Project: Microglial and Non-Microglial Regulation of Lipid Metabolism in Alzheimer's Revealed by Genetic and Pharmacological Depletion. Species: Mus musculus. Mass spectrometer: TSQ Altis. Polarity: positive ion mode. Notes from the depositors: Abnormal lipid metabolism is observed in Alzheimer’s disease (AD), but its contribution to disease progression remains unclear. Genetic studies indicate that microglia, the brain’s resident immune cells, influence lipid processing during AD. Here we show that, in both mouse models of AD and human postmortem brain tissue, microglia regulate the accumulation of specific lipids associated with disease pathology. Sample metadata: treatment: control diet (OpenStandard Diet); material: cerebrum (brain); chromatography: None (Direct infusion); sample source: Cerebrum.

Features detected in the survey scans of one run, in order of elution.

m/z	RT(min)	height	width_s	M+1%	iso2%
678.3	5.96	2.0e5	8	-	-
982.4	5.96	1.9e5	22	-	-
749.5	5.97	4.0e5	13	-	-
826.4	5.97	3.2e5	33	-	-
968.6	5.97	2.6e5	10	-	-
641.4	5.97	2.6e5	15	-	-
982.8	5.97	2.4e5	305	-	-
714.6	5.97	2.3e5	55	-	-
747.5	5.99	6.1e5	38	-	-
689.6	5.99	3.7e5	29	-	-
719.5	5.99	3.2e5	19	-	-
713.6	5.99	2.9e5	15	-	-
870.7	5.99	2.8e5	102	-	-
887.5	5.99	2.6e5	28	-	-
953.7	5.99	2.2e5	29	-	-
963.1	5.99	2.2e5	14	-	-
707.9	5.99	2.1e5	6	-	-
996.3	5.99	2.1e5	16	-	-
672.3	5.99	1.9e5	30	-	-
871.7	6.00	3.8e5	36	-	-
856.4	6.00	3.5e5	5	-	-
823.7	6.00	3.3e5	309	-	-
972.5	6.00	2.8e5	10	-	-
941.4	6.00	2.7e5	20	-	-
663.4	6.00	2.5e5	37	-	-
991.3	6.00	2.4e5	6	-	-
878.6	6.00	2.3e5	306	-	-
930.1	6.00	2.3e5	8	-	-
894.6	6.00	2.3e5	25	-	-
923.8	6.00	2.1e5	39	-	-
893.3	6.00	2.1e5	10	-	-
662.6	6.00	2.0e5	14	-	-
657.6	6.01	3.6e5	16	-	-
701.8	6.01	3.4e5	5	-	-
903.6	6.01	3.0e5	50	-	-
915.8	6.01	3.0e5	51	-	-
875.6	6.01	2.7e5	317	-	-
922.0	6.01	1.9e5	17	-	-
857.8	6.03	3.6e5	33	-	-
653.6	6.03	3.5e5	9	-	-
869.7	6.03	2.9e5	32	-	-
867.8	6.03	2.5e5	30	88	-
939.0	6.03	1.9e5	3	-	-
899.3	6.04	4.0e5	4	-	-
846.5	6.04	3.6e5	82	-	-
891.6	6.04	2.4e5	22	-	-
634.5	6.04	2.3e5	51	-	-
647.9	6.04	2.2e5	7	-	-
882.5	6.04	2.2e5	31	-	-
860.0	6.04	2.1e5	5	-	-
969.2	6.04	2.0e5	4	-	-
748.4	6.05	4.9e5	52	-	-
864.7	6.05	2.6e5	9	-	-
974.7	6.05	2.4e5	51	-	-
930.7	6.05	2.4e5	37	-	-
947.7	6.05	2.3e5	28	-	-
951.5	6.05	2.2e5	31	87	-
699.8	6.05	2.2e5	6	-	-
982.0	6.05	2.2e5	12	-	-
667.5	6.05	2.2e5	18	-	-
976.5	6.05	2.0e5	10	-	-
870.3	6.07	2.8e5	6	-	-
638.9	6.07	2.4e5	22	-	-
999.4	6.07	2.3e5	9	-	-
726.8	6.07	2.3e5	8	-	-
956.2	6.07	2.2e5	16	-	-
729.0	6.07	2.1e5	7	-	-
961.2	6.07	2.1e5	10	-	-
657.1	6.07	1.9e5	14	-	-
854.9	6.08	2.6e5	9	-	-
943.9	6.08	2.5e5	35	-	-
829.2	6.08	2.5e5	10	-	-
911.2	6.08	2.1e5	21	-	-
927.8	6.11	2.7e5	31	-	-
891.8	6.11	1.9e5	14	-	-
674.6	6.12	4.0e5	9	-	-
706.9	6.12	2.0e5	6	-	-
945.4	6.12	2.0e5	6	-	-
989.7	6.12	1.9e5	30	-	-
610.8	6.12	1.9e5	4	-	-
852.0	6.13	2.4e5	6	-	-
883.7	6.15	3.8e5	42	-	-
923.3	6.15	2.5e5	19	-	-
937.8	6.15	2.4e5	32	-	-
972.2	6.15	2.1e5	12	-	-
714.2	6.15	2.0e5	6	-	-
983.9	6.15	1.9e5	11	-	-
890.4	6.15	1.9e5	18	-	-
958.3	6.15	1.9e5	15	-	-
885.4	6.16	2.4e5	15	-	-
926.4	6.16	2.4e5	18	-	-
977.7	6.16	2.1e5	20	-	-
906.4	6.16	2.0e5	37	-	-
875.4	6.16	2.0e5	9	-	-
902.2	6.16	1.9e5	9	72	-
610.4	6.16	1.9e5	15	-	-
731.1	6.17	2.8e5	3	-	-
710.1	6.17	2.8e5	15	-	-
969.9	6.17	2.7e5	34	-	-
928.7	6.17	2.6e5	22	-	-
908.6	6.17	2.2e5	37	91	-
930.8	6.17	1.9e5	6	-	-
878.7	6.19	3.1e5	22	-	-
900.8	6.19	2.9e5	10	-	-
825.9	6.20	3.0e5	20	-	-
855.3	6.20	2.6e5	10	-	-
637.2	6.20	2.5e5	24	54	-
981.8	6.20	2.4e5	8	-	-
705.3	6.20	2.3e5	17	-	-
864.4	6.20	2.3e5	14	-	-
992.1	6.20	2.2e5	10	-	-
677.0	6.20	2.1e5	13	-	-
904.2	6.20	2.1e5	9	83	-
933.6	6.20	2.1e5	53	-	-
937.4	6.20	2.0e5	42	-	-
998.7	6.21	2.7e5	30	-	-
910.7	6.21	2.6e5	22	-	-
853.9	6.21	2.6e5	20	-	-
627.1	6.21	2.6e5	11	-	-
934.5	6.21	2.1e5	33	-	-
917.1	6.21	2.0e5	4	-	-
990.3	6.21	1.9e5	20	-	-
669.9	6.23	2.0e5	6	-	-
964.3	6.23	1.9e5	8	-	-
639.9	6.23	1.8e5	10	-	-
962.7	6.24	2.1e5	40	-	-
983.5	6.24	2.0e5	18	89	-
857.5	6.25	3.1e5	6	-	-
728.6	6.25	2.4e5	41	-	-
897.1	6.25	2.0e5	18	-	-
995.8	6.25	2.0e5	6	-	-
624.9	6.25	2.0e5	15	-	-
916.7	6.27	2.2e5	15	-	-
963.2	6.27	1.9e5	9	-	-
831.3	6.28	2.5e5	6	-	-
955.3	6.28	2.0e5	17	-	-
913.0	6.29	2.4e5	30	-	-
719.7	6.31	3.1e5	21	-	-
685.8	6.31	2.5e5	16	-	-
986.9	6.31	2.1e5	15	-	-
924.2	6.32	2.2e5	14	-	-
960.5	6.32	2.2e5	22	-	-
918.1	6.32	1.9e5	9	-	-
617.8	6.33	2.9e5	8	-	-
611.3	6.33	2.5e5	16	-	-
889.1	6.33	2.0e5	11	-	-
903.0	6.33	1.9e5	8	-	-
922.5	6.33	1.9e5	13	-	-
883.6	6.35	2.6e5	38	-	-
952.5	6.35	1.9e5	11	-	-
970.9	6.36	2.4e5	13	-	-
869.9	6.36	2.1e5	17	-	-
637.7	6.36	2.1e5	12	-	-
930.1	6.36	2.0e5	14	-	-
954.2	6.36	1.8e5	28	-	-
885.4	6.37	3.2e5	5	-	-
943.4	6.37	2.7e5	16	-	-
923.8	6.37	1.9e5	27	-	-
909.3	6.37	1.8e5	12	-	-
648.1	6.39	2.3e5	6	-	-
704.9	6.39	2.1e5	17	-	-
882.0	6.39	1.9e5	6	-	-
896.3	6.40	2.4e5	14	-	-
686.2	6.40	2.0e5	5	-	-
939.2	6.40	2.0e5	18	-	-
721.1	6.40	2.0e5	14	-	-
930.9	6.40	1.9e5	10	-	-
853.1	6.40	1.9e5	6	-	-
864.6	6.41	2.5e5	18	-	-
940.8	6.41	2.5e5	48	-	-
944.9	6.41	2.2e5	28	-	-
649.4	6.41	2.1e5	18	-	-
911.1	6.41	2.0e5	13	-	-
975.1	6.41	2.0e5	25	-	-
983.9	6.41	2.0e5	10	-	-
898.4	6.43	3.1e5	8	-	-
685.4	6.43	2.6e5	8	-	-
862.1	6.43	2.2e5	6	-	-
948.3	6.43	2.0e5	6	-	-
957.6	6.43	1.9e5	15	-	-
928.1	6.43	1.9e5	14	-	-
938.1	6.43	1.9e5	17	-	-
935.4	6.43	1.9e5	19	-	-
612.5	6.43	1.9e5	41	-	-
674.6	6.44	4.9e5	6	-	-
655.4	6.44	2.1e5	14	-	-
666.0	6.44	2.1e5	16	-	-
667.2	6.44	2.1e5	25	-	-
637.0	6.44	2.0e5	10	-	-
875.2	6.45	2.0e5	26	-	-
897.4	6.47	3.2e5	8	-	-
867.5	6.47	2.8e5	19	-	-
889.8	6.48	2.2e5	14	-	-
958.0	6.48	2.1e5	10	-	-
828.1	6.48	2.1e5	10	-	-
919.0	6.48	2.1e5	42	-	-
937.5	6.48	2.1e5	20	-	-
685.5	6.49	2.9e5	19	-	-
892.8	6.49	2.3e5	9	-	-
997.5	6.49	2.0e5	18	-	-
643.8	6.49	1.9e5	7	-	-
676.0	6.51	2.3e5	30	-	-
902.0	6.51	2.2e5	18	-	-
904.5	6.51	2.0e5	7	-	-
945.3	6.51	1.9e5	21	-	-
672.8	6.52	3.6e5	12	-	-
863.9	6.52	2.1e5	11	-	-
944.7	6.53	2.2e5	9	-	-
903.5	6.53	2.1e5	11	-	-
844.3	6.55	2.7e5	5	-	-
856.4	6.55	2.1e5	12	-	-
677.1	6.55	2.1e5	17	-	-
949.9	6.56	1.9e5	21	-	-
884.0	6.56	1.9e5	5	88	-
907.2	6.56	1.9e5	10	-	-
653.8	6.57	2.6e5	7	-	-
636.9	6.57	2.2e5	14	-	-
940.2	6.57	2.2e5	27	-	-
621.0	6.57	2.2e5	14	-	-
827.8	6.59	3.4e5	6	-	-
945.9	6.59	2.2e5	38	-	-
699.1	6.59	1.9e5	8	-	-
929.0	6.59	1.9e5	22	-	-
903.8	6.60	2.7e5	10	-	-
851.4	6.60	2.4e5	14	-	-
957.2	6.60	2.2e5	8	-	-
611.8	6.60	2.1e5	8	-	-
705.3	6.60	1.9e5	15	-	-
858.3	6.61	2.8e5	19	-	-
864.3	6.61	2.3e5	7	-	-
854.8	6.63	3.2e5	17	-	-
691.1	6.63	2.0e5	6	-	-
896.9	6.63	1.9e5	5	-	-
621.4	6.64	2.6e5	60	-	-
866.0	6.65	1.8e5	10	-	-
778.8	6.67	4.5e5	7	-	-
749.5	6.68	4.6e5	38	-	-
703.2	6.68	2.5e5	9	-	-
625.6	6.68	2.3e5	6	-	-
941.3	6.68	2.2e5	16	-	-
747.3	6.69	6.4e5	4	-	-
654.8	6.69	2.0e5	6	-	-
661.9	6.69	1.9e5	12	-	-
642.5	6.69	1.9e5	28	-	-
982.0	6.71	2.0e5	17	-	-
707.2	6.72	2.3e5	7	-	-
927.4	6.72	2.2e5	17	-	-
638.6	6.72	2.0e5	22	-	-
624.4	6.72	2.0e5	28	-	-
647.5	6.73	3.2e5	26	-	-
730.0	6.73	2.9e5	9	-	-
890.6	6.73	2.2e5	32	-	-
905.9	6.73	2.2e5	4	-	-
958.5	6.73	2.1e5	14	-	-
878.5	6.73	2.1e5	22	-	-
651.7	6.73	2.0e5	18	-	-
640.4	6.73	2.0e5	18	-	-
846.2	6.75	2.1e5	6	-	-
984.4	6.75	1.9e5	4	92	-
827.0	6.76	2.5e5	14	-	-
726.7	6.76	2.4e5	11	-	-
715.2	6.77	2.0e5	6	-	-
828.2	6.80	2.1e5	14	-	-
976.2	6.80	1.9e5	12	-	-
749.9	6.81	2.5e5	13	-	-
700.2	6.83	2.4e5	9	-	-
997.6	6.83	2.2e5	7	-	-
624.7	6.83	2.1e5	7	-	-
878.2	6.83	2.0e5	4	-	-
722.1	6.84	5.0e5	8	-	-
869.8	6.85	2.8e5	9	-	-
927.0	6.85	2.2e5	9	-	-
968.6	6.85	2.1e5	10	-	-
748.2	6.87	3.6e5	16	-	-
852.4	6.87	2.6e5	11	-	-
941.0	6.87	2.1e5	6	-	-
705.3	6.88	2.3e5	6	-	-
706.2	6.88	2.0e5	10	-	-
606.6	6.89	1.8e5	21	-	-
639.5	6.92	2.4e5	23	-	-
